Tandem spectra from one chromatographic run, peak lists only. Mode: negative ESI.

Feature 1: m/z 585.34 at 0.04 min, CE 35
[367.24 = 999 | 409.24 = 217 | 368.20 = 161 | 538.68 = 136 | 235.07 = 85 | 539.69 = 75 | 566.70 = 50 | 421.17 = 46 | 565.65 = 44 | 567.47 = 42 | 537.76 = 40 | 515.83 = 35 | 349.34 = 33 | 410.17 = 33 | 541.58 = 31]

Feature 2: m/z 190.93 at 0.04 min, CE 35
[146.87 = 999 | 145.93 = 151 | 147.96 = 86]

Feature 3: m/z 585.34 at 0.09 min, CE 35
[367.11 = 999 | 409.10 = 283 | 368.23 = 236 | 235.09 = 117 | 566.80 = 93 | 537.51 = 93 | 516.66 = 84 | 538.64 = 67 | 349.15 = 67 | 565.75 = 54 | 421.32 = 39 | 518.75 = 34 | 539.59 = 33 | 410.04 = 32]

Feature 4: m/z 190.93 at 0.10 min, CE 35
[146.80 = 999 | 145.99 = 144 | 147.92 = 92 | 159.81 = 38]

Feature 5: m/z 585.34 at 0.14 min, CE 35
[367.12 = 999 | 409.13 = 233 | 368.13 = 181 | 235.09 = 121 | 567.56 = 92 | 539.83 = 90 | 421.20 = 86 | 538.82 = 81 | 566.45 = 74 | 349.21 = 67 | 541.87 = 61 | 216.81 = 51 | 540.81 = 41 | 410.28 = 38 | 537.65 = 36 | 518.74 = 36 | 520.30 = 36 | 515.85 = 34]

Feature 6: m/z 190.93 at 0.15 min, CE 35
[146.94 = 999 | 145.88 = 165 | 147.91 = 68 | 159.90 = 37 | 117.00 = 35 | 172.97 = 30]

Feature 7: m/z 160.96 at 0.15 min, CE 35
[160.96 = 999 | 124.94 = 706 | 116.97 = 412 | 131.05 = 286 | 143.01 = 257 | 132.94 = 248 | 129.72 = 182 | 115.91 = 168 | 100.87 = 166 | 88.89 = 163 | 141.00 = 142 | 115.12 = 136 | 72.95 = 124 | 71.08 = 114 | 92.86 = 105 | 141.92 = 89 | 112.89 = 86 | 58.97 = 85 | 96.85 = 83 | 89.90 = 80 | 134.01 = 76 | 99.08 = 66]

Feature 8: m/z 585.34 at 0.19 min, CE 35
[367.11 = 999 | 409.15 = 209 | 368.21 = 194 | 235.13 = 134 | 537.96 = 111 | 515.69 = 100 | 538.74 = 100 | 421.24 = 88 | 539.70 = 79 | 349.11 = 71 | 566.50 = 46]

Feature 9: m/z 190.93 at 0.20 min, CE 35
[146.80 = 999 | 145.94 = 172 | 147.92 = 112 | 159.86 = 41]

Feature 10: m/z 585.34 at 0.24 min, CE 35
[367.12 = 999 | 409.24 = 155 | 368.19 = 148 | 538.86 = 146 | 235.15 = 85 | 539.79 = 57 | 566.88 = 52 | 233.15 = 47 | 349.30 = 45 | 567.71 = 37 | 421.23 = 35]

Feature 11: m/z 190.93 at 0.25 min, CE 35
[146.87 = 999 | 145.94 = 165 | 173.03 = 74 | 147.99 = 57]

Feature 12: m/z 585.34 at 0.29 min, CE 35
[367.11 = 999 | 409.15 = 249 | 368.16 = 219 | 538.03 = 145 | 235.04 = 115 | 566.71 = 82 | 539.96 = 81 | 567.61 = 60 | 565.68 = 44 | 516.20 = 36]

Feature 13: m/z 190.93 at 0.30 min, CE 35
[146.81 = 999 | 145.88 = 168 | 147.92 = 83 | 172.90 = 79 | 116.99 = 41 | 132.88 = 37]

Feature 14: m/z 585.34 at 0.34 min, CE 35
[367.12 = 999 | 409.14 = 318 | 368.03 = 126 | 421.16 = 120 | 566.30 = 97 | 537.69 = 97 | 235.07 = 89 | 539.67 = 72 | 410.15 = 70 | 538.57 = 70 | 349.22 = 65 | 567.49 = 52 | 517.72 = 45 | 515.49 = 41 | 217.10 = 32 | 495.67 = 30]

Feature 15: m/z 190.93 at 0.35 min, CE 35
[146.83 = 999 | 172.93 = 118 | 145.97 = 104 | 147.85 = 86 | 133.01 = 33 | 159.85 = 32]

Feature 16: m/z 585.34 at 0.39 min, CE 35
[367.09 = 999 | 409.28 = 232 | 368.28 = 186 | 235.10 = 161 | 538.69 = 151 | 539.83 = 141 | 566.53 = 97 | 517.67 = 66 | 537.67 = 64 | 542.66 = 60 | 349.20 = 52 | 547.79 = 48 | 515.71 = 45 | 565.49 = 42 | 215.30 = 40 | 421.16 = 39 | 494.91 = 36 | 518.56 = 35 | 555.87 = 34]

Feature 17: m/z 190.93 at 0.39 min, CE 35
[146.84 = 999 | 145.95 = 145 | 172.94 = 109 | 147.94 = 74 | 132.95 = 48 | 110.93 = 31]

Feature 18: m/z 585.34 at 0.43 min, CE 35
[367.19 = 999 | 368.24 = 300 | 409.04 = 279 | 537.73 = 151 | 410.02 = 117 | 235.01 = 115 | 538.89 = 107 | 539.72 = 87 | 566.12 = 62 | 565.04 = 54 | 517.69 = 46 | 567.17 = 46 | 568.28 = 36 | 348.76 = 35 | 569.91 = 33 | 215.17 = 33 | 516.73 = 32 | 540.49 = 32 | 563.17 = 31]

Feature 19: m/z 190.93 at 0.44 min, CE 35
[146.86 = 999 | 145.81 = 143 | 147.93 = 70 | 172.97 = 67 | 110.86 = 51 | 116.98 = 36]

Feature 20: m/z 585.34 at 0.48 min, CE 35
[367.20 = 999 | 409.19 = 303 | 368.20 = 156 | 539.61 = 97 | 516.52 = 67 | 349.30 = 67 | 538.68 = 63 | 540.65 = 50 | 537.96 = 47 | 410.10 = 46 | 235.14 = 45 | 517.63 = 42 | 567.62 = 39 | 542.57 = 36]

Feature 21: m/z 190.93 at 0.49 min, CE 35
[146.84 = 999 | 145.77 = 128 | 147.86 = 54 | 172.89 = 43 | 116.96 = 38]

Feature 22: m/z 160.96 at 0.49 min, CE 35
[160.96 = 999 | 130.97 = 590 | 125.00 = 530 | 116.97 = 501 | 116.00 = 392 | 143.02 = 279 | 88.91 = 269 | 142.02 = 237 | 114.90 = 235 | 133.10 = 228 | 92.99 = 202 | 113.00 = 195 | 96.86 = 168 | 118.03 = 142 | 85.07 = 93 | 147.07 = 87 | 121.00 = 69 | 140.97 = 64 | 87.10 = 56 | 134.09 = 56 | 78.79 = 55 | 130.16 = 52]

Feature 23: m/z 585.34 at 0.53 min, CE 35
[367.14 = 999 | 368.20 = 251 | 409.29 = 191 | 566.72 = 112 | 235.11 = 109 | 537.70 = 69 | 538.59 = 67 | 217.03 = 62 | 349.22 = 61 | 539.40 = 45 | 519.10 = 44 | 410.31 = 42 | 560.33 = 41 | 421.27 = 39 | 215.05 = 37 | 515.63 = 36 | 567.94 = 32 | 516.75 = 31]

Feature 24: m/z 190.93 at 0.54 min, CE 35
[146.90 = 999 | 145.94 = 167 | 147.89 = 65 | 110.98 = 49 | 172.87 = 44 | 159.79 = 31]

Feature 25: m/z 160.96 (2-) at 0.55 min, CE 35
[160.97 = 999 | 130.98 = 680 | 116.96 = 567 | 124.97 = 421 | 162.89 = 257 | 100.98 = 249 | 131.94 = 188 | 143.07 = 182 | 116.01 = 175 | 140.82 = 167 | 96.97 = 158 | 143.88 = 155 | 89.11 = 134 | 132.87 = 133 | 72.95 = 110 | 118.16 = 103 | 81.00 = 95 | 113.15 = 94 | 142.17 = 91 | 121.11 = 88 | 92.79 = 81 | 71.00 = 78]

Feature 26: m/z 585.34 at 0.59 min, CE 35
[367.20 = 999 | 409.19 = 177 | 368.11 = 177 | 539.74 = 83 | 217.01 = 69 | 517.78 = 69 | 235.19 = 68 | 566.77 = 61 | 349.24 = 55 | 538.58 = 48 | 421.15 = 44 | 501.89 = 35]

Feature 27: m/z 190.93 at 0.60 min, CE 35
[146.85 = 999 | 145.93 = 154 | 111.00 = 100 | 147.91 = 81 | 172.91 = 42 | 117.01 = 38 | 159.83 = 34]

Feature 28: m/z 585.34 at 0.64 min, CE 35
[367.11 = 999 | 368.29 = 209 | 409.22 = 195 | 539.60 = 117 | 538.07 = 84 | 538.75 = 82 | 235.10 = 81 | 349.27 = 56 | 518.76 = 45 | 420.95 = 43 | 350.51 = 42 | 516.75 = 32 | 566.65 = 32 | 215.15 = 31 | 540.58 = 31]

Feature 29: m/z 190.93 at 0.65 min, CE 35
[146.88 = 999 | 145.93 = 205 | 110.88 = 155 | 147.96 = 68 | 172.94 = 57 | 117.08 = 37]

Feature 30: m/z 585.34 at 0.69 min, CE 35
[367.14 = 999 | 409.15 = 291 | 539.76 = 134 | 368.16 = 124 | 235.16 = 77 | 538.66 = 77 | 566.14 = 64 | 537.81 = 64 | 515.75 = 46 | 566.85 = 43 | 421.14 = 39 | 349.18 = 32]

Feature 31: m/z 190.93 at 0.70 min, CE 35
[146.90 = 999 | 111.02 = 261 | 145.97 = 127 | 147.85 = 85 | 172.81 = 75 | 117.04 = 46]

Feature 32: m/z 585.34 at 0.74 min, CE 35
[367.28 = 999 | 368.26 = 208 | 409.21 = 158 | 538.82 = 117 | 349.15 = 75 | 235.14 = 71 | 539.74 = 67 | 537.60 = 58 | 562.06 = 46 | 517.34 = 45 | 566.42 = 38 | 518.71 = 32]

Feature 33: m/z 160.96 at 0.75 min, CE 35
[161.06 = 999 | 116.93 = 547 | 124.91 = 453 | 131.14 = 427 | 132.85 = 319 | 143.93 = 285 | 89.06 = 238 | 129.85 = 136 | 84.77 = 91 | 92.91 = 86 | 142.84 = 85 | 125.92 = 84 | 119.11 = 78 | 114.85 = 70 | 134.15 = 55 | 120.99 = 37 | 102.04 = 34 | 118.09 = 33 | 103.11 = 32 | 157.89 = 32 | 141.72 = 25 | 72.75 = 25]

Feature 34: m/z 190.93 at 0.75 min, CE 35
[146.95 = 999 | 111.03 = 602 | 172.95 = 138 | 145.98 = 115 | 147.87 = 75 | 116.92 = 38]

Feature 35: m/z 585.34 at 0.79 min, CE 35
[367.13 = 999 | 368.22 = 190 | 409.15 = 184 | 538.76 = 94 | 235.01 = 81 | 349.17 = 66 | 539.76 = 61 | 537.62 = 53 | 567.03 = 51 | 540.82 = 36 | 516.71 = 35 | 421.16 = 33 | 568.00 = 33 | 517.69 = 31 | 565.50 = 30]

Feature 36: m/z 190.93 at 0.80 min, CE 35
[110.92 = 999 | 146.79 = 826 | 172.96 = 295 | 145.82 = 87 | 111.94 = 46 | 147.91 = 43]

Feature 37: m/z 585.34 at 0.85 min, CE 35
[367.12 = 999 | 409.27 = 288 | 368.22 = 270 | 538.66 = 134 | 421.08 = 93 | 217.16 = 83 | 234.98 = 79 | 539.57 = 76 | 349.27 = 59 | 537.60 = 43 | 565.74 = 42 | 541.64 = 38 | 540.58 = 35]

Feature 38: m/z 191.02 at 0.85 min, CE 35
[110.90 = 999 | 146.84 = 455 | 172.88 = 206 | 145.95 = 74 | 112.01 = 55 | 147.90 = 55]

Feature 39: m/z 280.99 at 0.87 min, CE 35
[177.01 = 999 | 235.98 = 844 | 234.92 = 720 | 220.91 = 243 | 212.79 = 224 | 218.93 = 221 | 190.97 = 206 | 262.92 = 204 | 236.88 = 144 | 233.97 = 114 | 262.06 = 113 | 237.93 = 111 | 222.99 = 103 | 194.78 = 82 | 154.96 = 56 | 197.13 = 55 | 147.95 = 54 | 263.94 = 41 | 252.19 = 36 | 252.99 = 34 | 280.71 = 34 | 213.67 = 31]

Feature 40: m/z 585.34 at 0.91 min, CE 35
[367.12 = 999 | 368.14 = 263 | 409.22 = 195 | 539.71 = 92 | 235.19 = 84 | 516.74 = 65 | 537.63 = 55 | 410.24 = 52 | 538.75 = 47 | 349.18 = 40 | 492.79 = 38]

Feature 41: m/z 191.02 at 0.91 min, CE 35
[110.92 = 999 | 146.85 = 416 | 172.95 = 225 | 146.07 = 107 | 147.79 = 45 | 112.06 = 40]

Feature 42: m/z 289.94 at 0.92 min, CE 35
[220.86 = 999 | 245.81 = 509 | 245.06 = 437 | 199.80 = 313 | 222.91 = 237 | 230.78 = 196 | 190.95 = 154 | 221.89 = 151 | 201.83 = 116 | 242.95 = 111 | 270.87 = 98 | 186.90 = 96 | 200.98 = 94 | 272.86 = 89 | 160.81 = 87 | 246.80 = 78 | 271.99 = 59 | 243.80 = 58 | 184.91 = 34 | 262.87 = 30]

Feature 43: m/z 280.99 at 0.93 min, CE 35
[176.99 = 999 | 235.83 = 574 | 234.92 = 549 | 218.95 = 287 | 191.03 = 238 | 212.95 = 231 | 220.92 = 217 | 262.98 = 206 | 236.89 = 191 | 222.82 = 190 | 233.87 = 118 | 261.74 = 89 | 238.00 = 89 | 154.90 = 76 | 194.67 = 51 | 168.82 = 50 | 263.90 = 50 | 193.64 = 47 | 221.89 = 45 | 177.75 = 38 | 238.90 = 36 | 191.93 = 36]

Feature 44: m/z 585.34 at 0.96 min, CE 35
[367.13 = 999 | 409.12 = 289 | 368.11 = 220 | 349.22 = 86 | 538.66 = 63 | 235.10 = 45 | 217.07 = 36 | 410.31 = 34 | 421.23 = 34 | 539.71 = 34 | 537.86 = 33 | 565.44 = 30]

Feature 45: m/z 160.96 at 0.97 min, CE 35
[160.95 = 999 | 124.91 = 691 | 130.98 = 429 | 143.92 = 299 | 115.95 = 262 | 132.95 = 258 | 115.05 = 194 | 88.97 = 190 | 72.94 = 190 | 96.93 = 154 | 101.06 = 145 | 128.89 = 114 | 142.69 = 113 | 86.84 = 102 | 141.99 = 94 | 116.95 = 81 | 134.23 = 63 | 113.03 = 57 | 58.83 = 52 | 120.96 = 50 | 102.86 = 49 | 83.07 = 49]

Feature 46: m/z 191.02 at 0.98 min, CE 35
[110.94 = 999 | 146.85 = 814 | 172.92 = 180 | 145.88 = 135 | 147.83 = 98 | 111.99 = 52 | 159.81 = 46]

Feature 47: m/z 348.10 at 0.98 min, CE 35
[304.01 = 999 | 206.97 = 981 | 290.94 = 480 | 304.94 = 258 | 292.87 = 182 | 303.03 = 175 | 208.05 = 104 | 305.99 = 74 | 280.84 = 62 | 291.89 = 57 | 330.82 = 47 | 320.89 = 38]

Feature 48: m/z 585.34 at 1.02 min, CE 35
[367.17 = 999 | 409.17 = 212 | 368.14 = 192 | 235.04 = 100 | 349.01 = 83 | 421.26 = 64 | 539.65 = 54 | 410.21 = 52 | 537.88 = 39 | 565.52 = 30]

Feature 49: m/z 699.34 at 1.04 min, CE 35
[652.80 = 999 | 592.95 = 764 | 653.58 = 745 | 680.29 = 446 | 547.75 = 434 | 651.62 = 412 | 476.95 = 325 | 562.78 = 304 | 654.70 = 264 | 537.94 = 263 | 611.64 = 258 | 630.66 = 216 | 619.07 = 214 | 631.56 = 213 | 582.03 = 191 | 540.85 = 191 | 638.71 = 177 | 636.27 = 166 | 594.91 = 165 | 629.61 = 159 | 667.31 = 148 | 681.77 = 145]

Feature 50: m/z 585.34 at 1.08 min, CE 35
[367.17 = 999 | 409.11 = 257 | 368.23 = 199 | 235.21 = 70 | 538.69 = 62 | 410.06 = 51 | 537.76 = 42 | 515.48 = 36 | 539.66 = 35 | 349.27 = 34]

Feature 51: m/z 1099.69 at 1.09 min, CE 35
[1041.24 = 999 | 1076.75 = 439 | 1055.19 = 259 | 1042.69 = 253 | 1081.58 = 241 | 1052.37 = 238 | 879.21 = 210 | 939.72 = 202 | 992.85 = 195 | 1058.16 = 189 | 803.75 = 166 | 1053.19 = 161 | 647.23 = 158 | 930.80 = 157 | 857.08 = 156 | 945.15 = 116 | 962.18 = 105]

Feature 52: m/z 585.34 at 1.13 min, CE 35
[367.10 = 999 | 409.10 = 321 | 368.07 = 220 | 349.33 = 83 | 538.83 = 78 | 235.12 = 76 | 516.61 = 62 | 539.60 = 46 | 410.20 = 44 | 421.12 = 39 | 537.90 = 37]

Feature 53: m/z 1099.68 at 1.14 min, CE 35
[1041.11 = 999 | 919.57 = 390 | 1081.10 = 320 | 857.34 = 298 | 1034.33 = 203 | 1052.02 = 186 | 838.24 = 182 | 951.87 = 180 | 944.04 = 137 | 1078.91 = 132 | 1001.57 = 115 | 1055.45 = 101 | 922.74 = 88 | 803.65 = 80]

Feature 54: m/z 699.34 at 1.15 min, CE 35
[653.74 = 999 | 593.05 = 621 | 652.43 = 545 | 679.54 = 481 | 619.23 = 454 | 655.25 = 279 | 348.00 = 273 | 585.04 = 242 | 504.13 = 224 | 537.46 = 222 | 601.41 = 213 | 639.92 = 213 | 632.50 = 200 | 642.78 = 198 | 271.86 = 194 | 672.01 = 179 | 681.14 = 167 | 581.93 = 165 | 675.72 = 165 | 638.69 = 163 | 593.81 = 147 | 459.90 = 144]

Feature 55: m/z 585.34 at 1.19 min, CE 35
[367.16 = 999 | 368.25 = 199 | 409.13 = 194 | 410.30 = 100 | 349.14 = 83 | 235.07 = 79 | 421.13 = 63]

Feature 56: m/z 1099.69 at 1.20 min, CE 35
[1053.36 = 999 | 1041.11 = 870 | 1041.74 = 589 | 1051.77 = 475 | 895.54 = 432 | 946.70 = 430 | 978.24 = 298 | 939.82 = 283 | 1069.40 = 282 | 1044.67 = 272 | 1081.24 = 243 | 1039.94 = 237 | 894.86 = 208 | 915.70 = 205 | 1032.03 = 192 | 1057.03 = 156 | 1062.14 = 154 | 1079.28 = 153 | 1004.86 = 141 | 1080.04 = 130 | 699.07 = 126 | 919.71 = 113]

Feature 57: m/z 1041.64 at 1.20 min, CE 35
[857.33 = 999 | 631.29 = 866 | 994.39 = 141 | 545.19 = 139 | 1009.42 = 58 | 1007.65 = 48 | 1010.88 = 45 | 369.74 = 43 | 856.65 = 40 | 587.17 = 39 | 699.10 = 37]

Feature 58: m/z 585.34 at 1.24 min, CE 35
[367.12 = 999 | 409.19 = 295 | 368.23 = 211 | 235.13 = 98 | 410.21 = 85 | 421.28 = 55 | 539.77 = 42 | 349.16 = 37 | 540.69 = 30]

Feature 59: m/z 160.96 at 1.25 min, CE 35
[160.95 = 999 | 124.94 = 362 | 116.96 = 112 | 125.94 = 70 | 92.96 = 45 | 113.09 = 43 | 142.88 = 39 | 96.94 = 38 | 141.94 = 35 | 119.19 = 34 | 131.03 = 26 | 129.74 = 24 | 132.91 = 21 | 70.89 = 20 | 100.81 = 20 | 143.95 = 20 | 146.04 = 18 | 128.98 = 17 | 73.09 = 16 | 99.06 = 15 | 80.96 = 14 | 141.05 = 14]

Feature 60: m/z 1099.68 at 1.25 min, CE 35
[1041.34 = 999 | 1052.73 = 278 | 1035.54 = 240 | 1079.33 = 221 | 1067.14 = 195 | 1081.53 = 180 | 1029.51 = 178 | 1021.75 = 176 | 1009.21 = 157 | 923.73 = 154 | 936.61 = 137 | 1039.94 = 120 | 956.56 = 118 | 930.43 = 111 | 1034.42 = 105 | 711.06 = 91 | 857.01 = 85 | 1064.66 = 79 | 1000.32 = 65]

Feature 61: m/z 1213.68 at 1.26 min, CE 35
[1166.21 = 999 | 1197.54 = 645 | 1121.69 = 545 | 1190.58 = 478 | 1167.57 = 247 | 524.77 = 123]

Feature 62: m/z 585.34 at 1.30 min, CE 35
[367.11 = 999 | 409.17 = 248 | 368.22 = 169 | 235.06 = 72 | 349.17 = 69 | 410.25 = 53 | 217.08 = 44 | 421.19 = 42 | 537.77 = 40]

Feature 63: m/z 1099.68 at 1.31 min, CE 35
[1041.28 = 999 | 1052.31 = 551 | 1075.93 = 181 | 857.14 = 145 | 835.39 = 109 | 731.38 = 106 | 1026.62 = 92 | 1032.98 = 91 | 1081.46 = 91 | 1014.25 = 64 | 991.48 = 62 | 1007.61 = 55 | 1038.29 = 50 | 805.11 = 48 | 1066.54 = 47 | 1054.57 = 41 | 962.15 = 36 | 803.54 = 32]
